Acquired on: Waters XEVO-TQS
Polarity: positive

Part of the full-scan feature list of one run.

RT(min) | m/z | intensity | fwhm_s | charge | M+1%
15.01 | 360.874 | 2.0e6 | 41 | - | -
15.01 | 422.648 | 1.5e6 | 38 | - | -
15.01 | 198.653 | 1.5e6 | 35 | - | -
15.01 | 360.746 | 1.3e6 | 70 | - | -
15.01 | 338.468 | 1.2e6 | 22 | - | -
15.07 | 336.996 | 1.8e6 | 41 | - | -
15.07 | 396.082 | 1.3e6 | 28 | - | -
15.07 | 125.092 | 1.2e6 | 28 | - | -
15.07 | 136.168 | 1.0e6 | 22 | - | -
15.07 | 150.253 | 7.3e5 | 25 | - | -
15.12 | 367.147 | 1.3e6 | 25 | - | -
15.12 | 305.244 | 1.3e6 | 60 | - | -
15.12 | 395.570 | 9.1e5 | 19 | - | -
15.12 | 358.569 | 8.8e5 | 66 | - | -
15.17 | 305.308 | 1.8e6 | 98 | - | -
15.17 | 182.071 | 9.4e5 | 19 | - | -
15.22 | 407.797 | 1.7e6 | 47 | - | -
15.22 | 98.202 | 1.6e6 | 32 | - | -
15.22 | 138.921 | 1.6e6 | 54 | - | -
15.28 | 304.668 | 1.8e6 | 22 | - | -
15.28 | 423.160 | 1.2e6 | 41 | - | -
15.28 | 492.678 | 9.4e5 | 38 | - | -
15.33 | 161.969 | 1.6e6 | 16 | - | -
15.33 | 337.316 | 1.3e6 | 57 | - | -
15.33 | 493.190 | 1.2e6 | 22 | - | -
15.33 | 432.378 | 9.1e5 | 16 | - | -
15.38 | 423.096 | 1.5e6 | 51 | - | -
15.38 | 315.999 | 7.8e5 | 22 | - | -
15.43 | 118.497 | 2.1e6 | 22 | - | -
15.43 | 336.932 | 1.2e6 | 44 | - | -
15.43 | 304.732 | 1.1e6 | 47 | - | -
15.43 | 138.985 | 1.1e6 | 38 | - | -
15.43 | 492.614 | 9.8e5 | 35 | - | -
15.43 | 423.288 | 9.0e5 | 22 | - | -
15.49 | 366.827 | 8.4e5 | 35 | - | -
15.54 | 336.868 | 2.0e6 | 114 | - | -
15.59 | 422.520 | 1.8e6 | 76 | - | -
15.59 | 347.751 | 9.3e5 | 66 | - | -
15.65 | 199.165 | 2.2e6 | 28 | - | -
15.65 | 366.699 | 1.1e6 | 32 | - | -
15.65 | 564.370 | 9.5e5 | 35 | - | -
15.70 | 332.771 | 1.6e6 | 28 | - | -
15.75 | 370.924 | 1.2e6 | 25 | - | -
15.75 | 359.786 | 1.1e6 | 44 | - | -
15.75 | 366.763 | 1.1e6 | 25 | - | -
15.80 | 422.712 | 1.2e6 | 19 | - | -
15.80 | 422.904 | 1.1e6 | 35 | - | -
15.80 | 368.236 | 1.1e6 | 54 | - | -
15.80 | 119.201 | 1.1e6 | 32 | - | -
15.91 | 305.052 | 1.4e6 | 76 | - | -
15.91 | 304.604 | 1.1e6 | 51 | - | -
15.91 | 198.909 | 9.9e5 | 28 | - | -
15.96 | 337.188 | 1.1e6 | 28 | - | -
15.96 | 367.211 | 7.9e5 | 35 | - | -
16.01 | 144.939 | 1.4e6 | 44 | - | -
16.01 | 319.072 | 9.9e5 | 35 | - | -
16.01 | 422.648 | 8.8e5 | 51 | - | -
16.07 | 407.797 | 1.1e6 | 16 | - | -
16.12 | 336.996 | 1.3e6 | 35 | - | -
16.12 | 124.387 | 1.1e6 | 19 | - | -
16.17 | 367.019 | 9.5e5 | 41 | - | -
16.23 | 280.085 | 1.0e6 | 25 | - | -
16.23 | 371.244 | 9.3e5 | 19 | - | -
16.23 | 408.053 | 6.7e5 | 19 | - | -
16.28 | 551.248 | 9.6e5 | 28 | - | -
16.38 | 395.442 | 1.7e6 | 44 | - | -
16.38 | 144.811 | 1.5e6 | 25 | - | -
16.38 | 123.683 | 1.5e6 | 41 | - | -
16.38 | 550.095 | 1.3e6 | 19 | - | -
16.38 | 386.096 | 1.3e6 | 22 | - | -
16.38 | 279.509 | 8.4e5 | 25 | - | -
16.44 | 361.002 | 1.8e6 | 19 | - | -
16.44 | 431.994 | 1.5e6 | 19 | - | -
16.44 | 432.122 | 1.3e6 | 35 | - | -
16.44 | 161.841 | 1.2e6 | 32 | - | -
16.44 | 305.244 | 1.2e6 | 60 | - | -
16.44 | 550.928 | 1.1e6 | 38 | - | -
16.44 | 434.810 | 8.6e5 | 28 | - | -
16.44 | 336.740 | 8.5e5 | 22 | - | -
16.49 | 135.911 | 1.2e6 | 44 | - | -
16.49 | 429.945 | 1.1e6 | 28 | - | -
16.49 | 305.116 | 8.1e5 | 28 | - | -
16.54 | 721.255 | 1.0e6 | 19 | - | -
16.59 | 721.383 | 1.0e6 | 35 | - | -
16.65 | 550.031 | 1.2e6 | 38 | - | -
16.65 | 550.800 | 9.3e5 | 47 | - | -
16.70 | 550.416 | 1.6e6 | 76 | - | -
16.70 | 551.184 | 1.5e6 | 22 | - | -
16.70 | 550.352 | 1.2e6 | 54 | - | -
16.70 | 768.044 | 9.1e5 | 22 | - | -
16.70 | 305.372 | 9.1e5 | 51 | - | -
16.75 | 161.777 | 1.4e6 | 60 | - | -
16.75 | 367.340 | 9.9e5 | 28 | - | -
16.81 | 782.701 | 1.6e6 | 22 | - | -
16.81 | 768.748 | 9.2e5 | 22 | - | -
16.81 | 394.674 | 8.5e5 | 22 | - | -
16.86 | 782.061 | 2.2e6 | 19 | - | -
16.86 | 550.608 | 1.4e6 | 47 | - | -
16.86 | 360.234 | 1.1e6 | 41 | - | -
16.91 | 333.219 | 1.4e6 | 19 | - | -
16.91 | 628.187 | 1.1e6 | 25 | - | -
16.96 | 550.480 | 1.5e6 | 66 | - | -
17.02 | 361.002 | 2.1e6 | 19 | - | -
17.07 | 304.540 | 1.6e6 | 19 | - | -
17.12 | 796.655 | 3.4e6 | 35 | - | -
17.12 | 797.231 | 2.2e6 | 25 | - | -
17.12 | 797.039 | 2.2e6 | 19 | - | -
17.17 | 358.890 | 4.4e6 | 51 | - | -
17.17 | 797.359 | 3.0e6 | 16 | - | -
17.17 | 797.423 | 2.0e6 | 25 | - | -
17.23 | 117.793 | 4.5e6 | 95 | - | -
17.23 | 796.463 | 3.9e6 | 28 | - | -
17.23 | 331.811 | 3.8e6 | 54 | - | -
17.23 | 796.399 | 3.5e6 | 28 | - | -
17.23 | 796.527 | 3.3e6 | 28 | - | -
17.23 | 796.719 | 3.3e6 | 22 | - | -
17.23 | 796.335 | 3.2e6 | 35 | - | -
17.28 | 139.113 | 6.8e6 | 237 | - | -
17.28 | 810.416 | 5.0e6 | 28 | - | -
17.28 | 810.160 | 4.7e6 | 25 | - | -
17.28 | 810.352 | 4.6e6 | 32 | - | -
17.28 | 810.800 | 4.2e6 | 22 | - | -
17.28 | 810.672 | 4.2e6 | 32 | - | -
17.28 | 359.018 | 4.1e6 | 35 | - | -
17.28 | 796.271 | 3.8e6 | 25 | - | -
17.28 | 358.633 | 3.1e6 | 28 | - | -
17.28 | 796.207 | 3.1e6 | 25 | - | -
17.28 | 811.248 | 2.8e6 | 32 | - | -
17.28 | 150.125 | 2.8e6 | 16 | - | -
17.28 | 811.696 | 2.7e6 | 19 | - | -
17.33 | 824.433 | 5.9e6 | 32 | - | -
17.33 | 810.480 | 5.5e6 | 28 | - | -
17.33 | 824.689 | 5.2e6 | 28 | - | -
17.33 | 810.544 | 4.8e6 | 32 | - | -
17.33 | 810.736 | 4.6e6 | 19 | - | -
17.33 | 408.053 | 4.3e6 | 25 | - | -
17.33 | 183.608 | 4.2e6 | 76 | - | -
17.33 | 810.096 | 3.9e6 | 41 | - | -
17.33 | 202.110 | 3.8e6 | 19 | - | -
17.33 | 824.945 | 3.8e6 | 22 | - | -
17.33 | 810.608 | 3.8e6 | 25 | - | -
17.33 | 811.376 | 3.4e6 | 19 | - | -
17.33 | 810.864 | 3.4e6 | 25 | - | -
17.33 | 359.978 | 2.9e6 | 19 | - | -
17.39 | 345.958 | 7.1e6 | 446 | - | -
17.39 | 138.921 | 6.5e6 | 89 | - | -
17.39 | 824.241 | 5.6e6 | 32 | - | -
17.39 | 824.113 | 5.0e6 | 22 | - | -
17.39 | 824.625 | 4.9e6 | 35 | - | -
17.39 | 810.288 | 4.7e6 | 32 | - | -
17.39 | 824.881 | 4.6e6 | 19 | - | -
17.39 | 138.664 | 4.5e6 | 92 | - | -
17.39 | 824.049 | 4.4e6 | 19 | - | -
17.39 | 138.600 | 4.4e6 | 38 | - | -
17.39 | 310.045 | 4.2e6 | 25 | - | -
17.39 | 825.201 | 4.1e6 | 13 | - | -
17.39 | 823.985 | 3.6e6 | 19 | - | -
17.39 | 309.917 | 3.5e6 | 16 | - | -
17.39 | 359.274 | 3.5e6 | 35 | - | -
17.39 | 150.317 | 3.2e6 | 25 | - | -
17.39 | 435.002 | 2.9e6 | 22 | - | -
17.44 | 337.060 | 7.0e6 | 117 | - | -
17.44 | 336.740 | 6.7e6 | 155 | - | -
17.44 | 824.561 | 6.5e6 | 35 | - | -
17.44 | 824.817 | 6.3e6 | 19 | - | -
17.44 | 824.753 | 6.3e6 | 41 | - | -
17.44 | 824.497 | 6.0e6 | 32 | - | -
17.44 | 139.177 | 6.0e6 | 171 | - | -
17.44 | 810.224 | 5.6e6 | 28 | - | -
17.44 | 824.177 | 5.5e6 | 32 | - | -
17.44 | 336.676 | 5.0e6 | 142 | - | -
17.44 | 825.137 | 4.9e6 | 22 | - | -
17.44 | 825.073 | 4.8e6 | 16 | - | -
17.44 | 824.369 | 4.7e6 | 28 | - | -
17.44 | 358.825 | 4.7e6 | 85 | - | -
17.44 | 199.357 | 4.6e6 | 95 | - | -
17.44 | 141.033 | 4.2e6 | 63 | - | -
17.44 | 408.309 | 4.1e6 | 22 | - | -
17.44 | 408.117 | 3.9e6 | 51 | - | -
17.44 | 149.804 | 3.6e6 | 32 | - | -
17.44 | 825.329 | 3.5e6 | 19 | - | -
17.44 | 825.457 | 3.5e6 | 16 | - | -
17.44 | 407.861 | 3.3e6 | 51 | - | -
17.44 | 201.982 | 3.2e6 | 54 | - | -
17.44 | 825.585 | 2.8e6 | 25 | - | -
17.49 | 157.615 | 7.7e6 | 139 | - | -
17.49 | 138.728 | 6.3e6 | 193 | - | -
17.49 | 158.319 | 5.7e6 | 152 | - | -
17.49 | 346.342 | 5.3e6 | 117 | - | -
17.49 | 152.173 | 4.2e6 | 44 | - | -
17.49 | 825.265 | 4.1e6 | 28 | - | -
17.49 | 407.989 | 3.8e6 | 35 | - | -
17.49 | 363.755 | 3.7e6 | 57 | - | -
17.49 | 199.997 | 3.6e6 | 19 | - | -
17.49 | 305.116 | 3.6e6 | 32 | - | -
17.49 | 310.237 | 3.6e6 | 41 | - | -
17.49 | 119.906 | 3.2e6 | 22 | - | -
17.49 | 331.747 | 3.1e6 | 51 | - | -
17.49 | 435.194 | 2.9e6 | 28 | - | -
17.49 | 407.733 | 2.6e6 | 32 | - | -
17.54 | 337.188 | 7.1e6 | 133 | - | -
17.54 | 336.996 | 7.0e6 | 259 | - | -
17.54 | 157.551 | 6.2e6 | 133 | - | -
17.54 | 138.857 | 6.1e6 | 146 | - | -
17.54 | 824.305 | 4.9e6 | 38 | - | -
17.54 | 162.801 | 4.4e6 | 41 | - | -
17.54 | 153.838 | 4.1e6 | 41 | - | -
17.54 | 153.902 | 4.0e6 | 22 | - | -
17.54 | 364.075 | 4.0e6 | 111 | - | -
17.54 | 149.676 | 3.8e6 | 47 | - | -
17.54 | 119.970 | 3.8e6 | 47 | - | -
17.54 | 81.619 | 3.6e6 | 19 | - | -
17.54 | 338.148 | 3.6e6 | 28 | - | -
17.54 | 407.925 | 3.5e6 | 47 | - | -
17.54 | 81.171 | 3.5e6 | 32 | - | -
17.54 | 201.086 | 3.3e6 | 47 | - | -
17.54 | 120.098 | 3.2e6 | 19 | - | -
17.54 | 191.034 | 3.1e6 | 38 | - | -
17.54 | 825.713 | 3.0e6 | 25 | - | -
17.54 | 97.945 | 2.9e6 | 32 | - | -
17.54 | 551.376 | 2.8e6 | 32 | - | -
17.60 | 336.804 | 6.3e6 | 111 | - | -
17.60 | 336.868 | 6.3e6 | 259 | - | -
17.60 | 154.030 | 5.8e6 | 146 | - | -
17.60 | 139.049 | 5.7e6 | 433 | - | -
17.60 | 139.241 | 5.2e6 | 161 | - | -
17.60 | 140.393 | 5.0e6 | 130 | - | -
17.60 | 154.158 | 4.4e6 | 44 | - | -
17.60 | 408.181 | 4.1e6 | 60 | - | -
17.60 | 206.847 | 3.9e6 | 13 | - | -
17.60 | 150.253 | 3.9e6 | 76 | - | -
17.60 | 142.058 | 3.7e6 | 66 | - | -
17.60 | 139.369 | 3.5e6 | 19 | - | -
17.60 | 97.881 | 3.5e6 | 44 | - | -
17.60 | 207.232 | 3.2e6 | 35 | - | -
17.60 | 551.312 | 3.1e6 | 38 | - | -
17.65 | 337.124 | 6.3e6 | 320 | - | -
17.65 | 138.792 | 5.2e6 | 174 | - | -
17.65 | 171.124 | 3.9e6 | 47 | - | -
17.65 | 310.109 | 3.6e6 | 70 | - | -
17.65 | 304.284 | 3.4e6 | 54 | - | -
17.65 | 180.535 | 3.3e6 | 22 | - | -
17.65 | 201.854 | 3.2e6 | 41 | - | -
17.65 | 171.252 | 3.1e6 | 16 | - | -
17.70 | 141.097 | 4.2e6 | 38 | - | -
17.70 | 198.589 | 4.2e6 | 60 | - | -
17.70 | 408.245 | 3.9e6 | 44 | - | -
17.70 | 122.403 | 3.9e6 | 35 | - | -
17.70 | 358.761 | 3.5e6 | 44 | - | -
17.70 | 407.797 | 3.5e6 | 44 | - | -
17.70 | 304.092 | 3.2e6 | 22 | - | -
17.70 | 247.692 | 3.1e6 | 19 | - | -
17.70 | 136.808 | 3.1e6 | 25 | - | -
17.75 | 363.883 | 4.1e6 | 76 | - | -
17.75 | 123.619 | 4.0e6 | 51 | - | -
17.75 | 275.348 | 3.8e6 | 41 | - | -
17.75 | 193.083 | 3.0e6 | 28 | - | -
17.81 | 337.252 | 6.4e6 | 209 | - | -
17.81 | 345.638 | 4.8e6 | 152 | - | -
17.81 | 153.966 | 4.6e6 | 142 | - | -
17.81 | 227.846 | 3.9e6 | 22 | - | -
17.81 | 312.478 | 3.4e6 | 66 | - | -
17.86 | 190.970 | 5.7e6 | 44 | - | -
17.86 | 81.491 | 4.6e6 | 38 | - | -
17.86 | 142.122 | 4.3e6 | 92 | - | -
17.86 | 364.139 | 3.8e6 | 70 | - | -
17.86 | 98.074 | 3.7e6 | 101 | - | -
17.86 | 171.188 | 3.4e6 | 47 | - | -
17.91 | 336.932 | 7.3e6 | 297 | - | -
17.91 | 364.203 | 3.9e6 | 51 | - | -
17.91 | 346.406 | 3.8e6 | 51 | - | -
17.91 | 98.202 | 3.7e6 | 38 | - | -
17.91 | 98.009 | 3.6e6 | 66 | - | -
17.91 | 304.156 | 3.6e6 | 54 | - | -
17.91 | 153.070 | 3.5e6 | 44 | - | -
17.91 | 225.605 | 3.4e6 | 32 | - | -
17.91 | 227.974 | 3.2e6 | 32 | - | -
17.91 | 200.829 | 3.2e6 | 54 | - | -
17.97 | 274.772 | 6.0e6 | 212 | - | -
17.97 | 337.316 | 5.9e6 | 187 | - | -
17.97 | 140.969 | 3.9e6 | 57 | - | -
17.97 | 210.881 | 3.2e6 | 38 | - | -
17.97 | 203.966 | 3.0e6 | 22 | - | -
18.02 | 247.948 | 4.9e6 | 57 | - | -
18.02 | 180.599 | 4.4e6 | 136 | - | -
18.02 | 158.383 | 4.2e6 | 82 | - | -
18.02 | 345.574 | 4.1e6 | 73 | - | -
18.02 | 363.819 | 3.2e6 | 32 | - | -
18.02 | 303.900 | 3.1e6 | 25 | - | -
18.02 | 211.201 | 2.8e6 | 41 | - | -
18.02 | 216.835 | 2.8e6 | 32 | - | -
18.07 | 158.255 | 7.1e6 | 193 | - | -
18.07 | 147.244 | 4.7e6 | 117 | - | -
18.07 | 202.046 | 4.6e6 | 66 | - | -
18.07 | 81.235 | 4.4e6 | 82 | - | -
18.07 | 364.011 | 4.2e6 | 123 | - | -
18.07 | 200.125 | 3.9e6 | 60 | - | -
18.07 | 247.884 | 3.8e6 | 47 | - | -
18.07 | 363.947 | 3.7e6 | 82 | - | -
18.07 | 210.945 | 3.3e6 | 32 | - | -
18.12 | 338.020 | 5.1e6 | 38 | - | -
18.12 | 336.612 | 4.4e6 | 76 | - | -
18.12 | 154.158 | 4.4e6 | 70 | - | -
18.12 | 183.288 | 4.3e6 | 57 | - | -
18.12 | 154.094 | 4.0e6 | 89 | - | -
18.12 | 181.367 | 3.9e6 | 89 | - | -
18.12 | 338.084 | 3.8e6 | 104 | - | -
18.12 | 338.148 | 3.8e6 | 60 | - | -
18.12 | 242.890 | 3.6e6 | 16 | - | -
18.12 | 338.404 | 3.3e6 | 22 | - | -
18.12 | 208.128 | 3.3e6 | 38 | - | -
18.12 | 141.161 | 3.3e6 | 19 | - | -
18.18 | 337.444 | 4.0e6 | 92 | - | -
18.18 | 337.956 | 3.6e6 | 57 | - | -
18.18 | 184.312 | 3.4e6 | 41 | - | -
18.18 | 210.240 | 3.4e6 | 28 | - | -
18.18 | 140.905 | 3.2e6 | 25 | - | -
18.23 | 345.766 | 6.1e6 | 427 | - | -
18.23 | 191.226 | 4.6e6 | 60 | - | -
18.23 | 141.802 | 4.3e6 | 101 | - | -
18.23 | 206.911 | 4.3e6 | 66 | - | -
18.23 | 166.642 | 4.2e6 | 76 | - | -
18.23 | 165.106 | 4.1e6 | 82 | - | -
18.23 | 97.945 | 3.9e6 | 25 | - | -
18.23 | 167.603 | 3.8e6 | 35 | - | -
18.23 | 227.142 | 3.7e6 | 47 | - | -
18.23 | 200.894 | 3.6e6 | 76 | - | -
18.28 | 144.491 | 5.6e6 | 117 | - | -
18.28 | 185.144 | 5.2e6 | 92 | - | -
18.28 | 171.188 | 4.9e6 | 32 | - | -
18.28 | 191.162 | 4.3e6 | 19 | - | -
18.28 | 346.406 | 4.1e6 | 60 | - | -
18.33 | 81.299 | 6.2e6 | 149 | - | -
18.33 | 138.985 | 6.2e6 | 190 | - | -
18.33 | 81.747 | 5.5e6 | 133 | - | -
18.33 | 153.006 | 4.2e6 | 32 | - | -
18.33 | 224.005 | 3.6e6 | 57 | - | -
18.33 | 200.061 | 3.6e6 | 28 | - | -
18.33 | 171.252 | 3.4e6 | 19 | - | -
18.33 | 164.722 | 3.3e6 | 22 | - | -
18.33 | 223.877 | 3.1e6 | 70 | - | -
18.39 | 81.619 | 5.7e6 | 79 | - | -
18.39 | 81.363 | 5.4e6 | 73 | - | -
18.39 | 142.186 | 4.4e6 | 79 | - | -
18.39 | 184.696 | 4.3e6 | 19 | - | -
18.39 | 149.740 | 4.2e6 | 70 | - | -
18.39 | 310.045 | 3.3e6 | 28 | - | -
18.44 | 195.004 | 4.5e6 | 60 | - | -
18.44 | 201.022 | 3.6e6 | 44 | - | -
18.44 | 153.774 | 3.6e6 | 32 | - | -
18.44 | 119.842 | 3.3e6 | 25 | - | -
18.49 | 337.380 | 4.9e6 | 104 | - | -
18.49 | 225.093 | 4.0e6 | 44 | - | -
18.49 | 140.841 | 3.9e6 | 41 | - | -
18.49 | 211.969 | 3.9e6 | 19 | - | -
18.49 | 358.761 | 3.8e6 | 35 | - | -
18.49 | 246.091 | 3.0e6 | 16 | - | -
18.55 | 141.930 | 4.6e6 | 25 | - | -
18.55 | 248.268 | 4.5e6 | 89 | - | -
18.55 | 120.034 | 3.7e6 | 32 | - | -
18.55 | 152.877 | 3.6e6 | 22 | - | -
18.60 | 139.497 | 6.8e6 | 136 | - | -
18.60 | 81.555 | 5.7e6 | 146 | - | -
18.60 | 209.216 | 4.0e6 | 51 | - | -
18.60 | 126.116 | 3.3e6 | 22 | - | -
18.60 | 97.945 | 3.1e6 | 19 | - | -
18.60 | 226.758 | 3.1e6 | 25 | - | -
18.65 | 81.171 | 4.8e6 | 66 | - | -
18.65 | 165.170 | 4.1e6 | 92 | - | -
18.65 | 120.098 | 3.6e6 | 38 | - | -
18.65 | 155.374 | 3.6e6 | 25 | - | -
18.65 | 224.133 | 3.5e6 | 28 | - | -
18.70 | 164.850 | 4.5e6 | 82 | - | -
18.70 | 204.671 | 4.1e6 | 35 | - | -
18.70 | 201.982 | 3.7e6 | 41 | - | -
18.70 | 200.125 | 3.6e6 | 28 | - | -
18.70 | 227.014 | 3.5e6 | 41 | - | -
18.76 | 81.491 | 4.9e6 | 51 | - | -
18.76 | 337.892 | 4.6e6 | 51 | - | -
18.76 | 119.906 | 3.3e6 | 38 | - | -
18.81 | 364.139 | 4.5e6 | 44 | - | -
18.81 | 363.691 | 3.8e6 | 38 | - | -
18.81 | 151.981 | 3.6e6 | 32 | - | -
18.81 | 170.996 | 3.6e6 | 54 | - | -
18.81 | 149.356 | 3.3e6 | 22 | - | -
18.86 | 145.323 | 5.4e6 | 158 | - | -
18.86 | 155.310 | 5.0e6 | 108 | - | -
18.86 | 154.606 | 4.9e6 | 47 | - | -
18.86 | 81.683 | 4.8e6 | 114 | - | -
18.86 | 363.883 | 4.1e6 | 44 | - | -
18.86 | 171.060 | 4.0e6 | 32 | - | -
18.86 | 192.059 | 3.5e6 | 25 | - | -
18.91 | 139.305 | 5.7e6 | 114 | - | -
18.91 | 228.166 | 4.9e6 | 57 | - | -
18.91 | 184.312 | 4.3e6 | 25 | - | -
18.91 | 118.305 | 4.2e6 | 28 | - | -
18.91 | 191.034 | 3.9e6 | 22 | - | -
18.91 | 209.024 | 3.9e6 | 51 | - | -
18.91 | 275.988 | 3.6e6 | 16 | - | -
18.91 | 98.138 | 3.1e6 | 22 | - | -
